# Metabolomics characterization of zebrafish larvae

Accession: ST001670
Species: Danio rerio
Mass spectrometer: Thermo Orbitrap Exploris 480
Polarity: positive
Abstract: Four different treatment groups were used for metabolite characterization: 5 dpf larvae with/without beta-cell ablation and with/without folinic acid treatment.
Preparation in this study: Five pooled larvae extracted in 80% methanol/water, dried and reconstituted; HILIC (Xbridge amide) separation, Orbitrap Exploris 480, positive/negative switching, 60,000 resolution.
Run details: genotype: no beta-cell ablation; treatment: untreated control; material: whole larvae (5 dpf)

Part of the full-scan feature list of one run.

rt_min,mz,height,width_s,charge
2.88,300.228,2.2e5,3,-
2.88,594.377,2.1e5,4,-
2.88,596.370,1.9e5,5,-
2.88,480.277,1.8e5,3,-
2.88,267.180,1.7e5,3,-
2.88,483.379,1.5e5,3,-
2.88,676.419,1.2e5,4,-
2.88,82.048,1.1e5,105,-
2.88,176.074,1.0e5,3,-
2.89,439.353,7.8e5,4,1
2.89,461.337,7.5e5,3,1
2.89,636.315,7.4e5,3,1
2.89,359.258,7.1e5,4,1
2.89,590.322,7.1e5,4,1
2.89,482.324,6.7e5,3,1
2.89,516.309,6.4e5,3,1
2.89,580.361,6.3e5,4,1
2.89,370.295,5.6e5,3,-
2.89,546.355,5.5e5,3,1
2.89,184.073,5.4e5,3,-
2.89,556.340,4.5e5,3,1
2.89,448.343,4.4e5,3,-
2.89,386.326,4.2e5,3,-
2.89,358.295,4.1e5,3,-
2.89,528.272,4.1e5,3,-
2.89,508.340,4.0e5,3,-
2.89,308.070,4.0e5,3,-
2.89,621.303,3.9e5,3,-
2.89,461.113,3.9e5,4,-
2.89,396.311,3.8e5,3,1
2.89,433.306,3.7e5,3,-
2.89,603.293,3.7e5,3,1
2.89,256.090,3.7e5,5,-
2.89,422.327,3.7e5,3,-
2.89,454.293,3.3e5,4,-
2.89,268.118,3.3e5,4,-
2.89,371.327,3.2e5,3,-
2.89,356.280,3.1e5,3,-
2.89,392.280,3.1e5,3,-
2.89,361.274,3.0e5,3,-
2.89,201.160,3.0e5,3,-
2.89,142.087,3.0e5,3,-
2.89,385.274,3.0e5,4,-
2.89,721.587,2.9e5,3,-
2.89,478.292,2.9e5,3,-
2.89,420.311,2.9e5,3,-
2.89,445.106,2.9e5,3,-
2.89,240.232,2.7e5,3,-
2.89,344.279,2.7e5,3,-
2.89,666.434,2.6e5,4,1
2.89,492.308,2.6e5,3,-
2.89,448.035,2.5e5,4,-
2.89,502.292,2.5e5,3,-
2.89,584.334,2.4e5,3,-
2.89,524.335,2.4e5,3,-
2.89,524.298,2.3e5,3,-
2.89,366.264,2.3e5,3,-
2.89,583.323,2.2e5,3,-
2.89,645.303,2.2e5,3,-
2.89,606.377,2.2e5,3,-
2.89,480.308,2.1e5,3,-
2.89,601.334,2.1e5,3,-
2.89,506.325,2.1e5,3,-
2.89,638.331,2.0e5,3,-
2.89,457.363,2.0e5,3,-
2.89,462.322,2.0e5,3,-
2.89,510.356,2.0e5,3,-
2.89,286.213,1.9e5,3,-
2.89,418.296,1.8e5,3,-
2.89,573.302,1.8e5,3,-
2.89,368.280,1.7e5,3,-
2.89,196.097,1.7e5,4,-
2.89,627.293,1.6e5,3,-
2.89,232.191,1.6e5,4,-
2.89,508.222,1.5e5,3,-
2.89,335.189,1.5e5,3,-
2.89,489.096,1.4e5,3,-
2.89,562.286,1.4e5,4,-
2.89,558.320,1.4e5,3,-
2.89,377.145,1.4e5,3,-
2.89,412.342,1.4e5,3,-
2.89,100.076,1.3e5,4,-
2.89,508.304,1.3e5,3,-
2.89,310.130,1.3e5,9,-
2.89,564.307,1.2e5,3,-
2.89,437.338,1.1e5,3,-
2.89,410.290,1.1e5,3,-
2.89,103.087,1.1e5,4,-
2.89,313.274,1.1e5,4,-
2.89,341.305,1.0e5,3,-
2.89,392.218,9.6e4,3,-
2.89,548.370,8.5e4,4,-
2.89,434.266,7.7e4,3,-
2.90,447.146,7.4e5,5,-
2.90,885.549,6.3e5,3,-
2.90,417.337,5.7e5,4,-
2.90,87.625,5.2e5,3,-
2.90,415.212,5.0e5,5,-
2.90,888.648,3.9e5,5,-
2.90,810.526,3.8e5,3,-
2.90,214.180,3.7e5,3,-
2.90,417.279,2.5e5,2,-
2.90,413.337,2.1e5,3,-
2.90,808.581,2.1e5,7,-
2.90,436.306,1.7e5,3,-
2.90,350.171,1.6e5,4,-
2.90,636.387,1.5e5,3,-
2.90,450.034,1.5e5,3,-
2.90,662.330,1.4e5,3,-
2.90,553.201,1.4e5,3,-
2.90,706.509,1.4e5,9,-
2.90,484.364,1.2e5,3,-
2.90,230.140,1.1e5,6,-
2.90,419.151,1.1e5,3,-
2.90,420.159,1.0e5,3,-
2.90,304.158,7.9e4,5,-
2.91,304.300,2.0e5,3,-
2.91,630.422,1.2e5,4,-
2.92,394.233,7.3e4,3,-
2.93,324.130,1.4e5,5,-
2.93,208.097,1.1e5,28,-
2.93,72.081,1.1e5,35,-
2.93,346.132,1.0e5,5,-
2.93,277.158,9.9e4,3,-
2.93,350.121,9.8e4,13,-
2.93,489.315,7.9e4,3,-
2.93,320.106,7.9e4,7,-
2.95,187.144,2.7e5,17,-
2.95,432.134,2.5e5,4,-
2.95,245.186,1.2e5,4,-
2.95,165.051,1.1e5,15,-
2.95,812.541,1.0e5,35,-
2.95,467.302,7.7e4,3,-
2.96,762.529,4.9e5,17,1
2.96,330.337,2.4e5,5,-
2.96,334.332,1.6e5,17,-
2.96,197.092,1.5e5,12,-
2.96,364.142,1.1e5,8,-
2.96,170.118,1.0e5,18,-
2.96,652.413,1.0e5,5,-
2.96,89.107,9.3e4,22,-
2.96,232.118,7.5e4,11,-
2.97,627.535,7.4e5,18,1
2.97,839.560,5.3e5,32,-
2.97,887.564,4.0e5,20,1
2.97,317.305,3.3e5,16,1
2.97,284.295,2.4e5,6,-
2.97,850.559,2.4e5,21,-
2.97,184.133,2.4e5,16,-
2.97,564.359,2.2e5,8,1
2.97,202.144,1.9e5,14,-
2.97,191.091,1.9e5,16,-
2.97,302.086,1.8e5,15,-
2.97,608.388,1.7e5,13,-
2.97,238.093,1.6e5,15,-
2.97,816.537,1.3e5,15,-
2.97,310.311,1.1e5,10,-
2.97,653.549,1.1e5,25,-
2.97,546.488,9.5e4,23,-
2.97,334.059,8.0e4,12,-
2.99,316.212,4.5e5,5,1
2.99,477.310,7.3e4,14,-
3.00,226.129,1.3e5,17,-
3.01,85.076,6.5e5,3,-
3.01,124.087,3.8e5,3,-
3.02,476.307,3.1e5,16,-
3.02,97.040,2.0e5,24,-
3.02,263.142,1.6e5,4,-
3.02,321.156,8.3e4,4,-
3.02,246.097,7.3e4,19,-
3.04,746.533,6.8e5,18,1
3.04,432.280,4.5e5,17,1
3.04,851.563,1.4e5,18,-
3.04,252.109,1.3e5,47,-
3.04,336.326,1.1e5,14,-
3.04,790.519,1.0e5,14,1
3.05,788.548,2.6e5,21,1
3.05,603.535,2.1e5,17,1
3.06,146.064,9.0e4,51,-
3.06,156.077,8.4e4,51,-
3.07,388.254,6.3e5,41,1
3.07,880.591,2.8e5,18,1
3.07,568.479,1.1e5,16,-
3.07,855.579,1.0e5,16,1
3.07,247.210,8.9e4,28,-
3.07,692.524,8.4e4,20,-
3.07,242.092,7.5e4,4,-
3.07,296.215,7.4e4,6,-
3.07,481.429,7.3e4,20,-
3.08,85.076,5.0e5,3,-
3.08,274.274,2.2e5,8,1
3.08,704.487,1.1e5,16,-
3.11,524.452,1.7e5,16,1
3.13,387.112,7.4e4,14,-
3.14,480.426,2.6e5,18,-
3.14,371.101,1.5e5,18,-
3.14,345.232,1.2e5,36,-
3.14,274.238,7.6e4,25,-
3.15,628.195,7.5e5,17,1
3.15,436.400,5.6e5,19,1
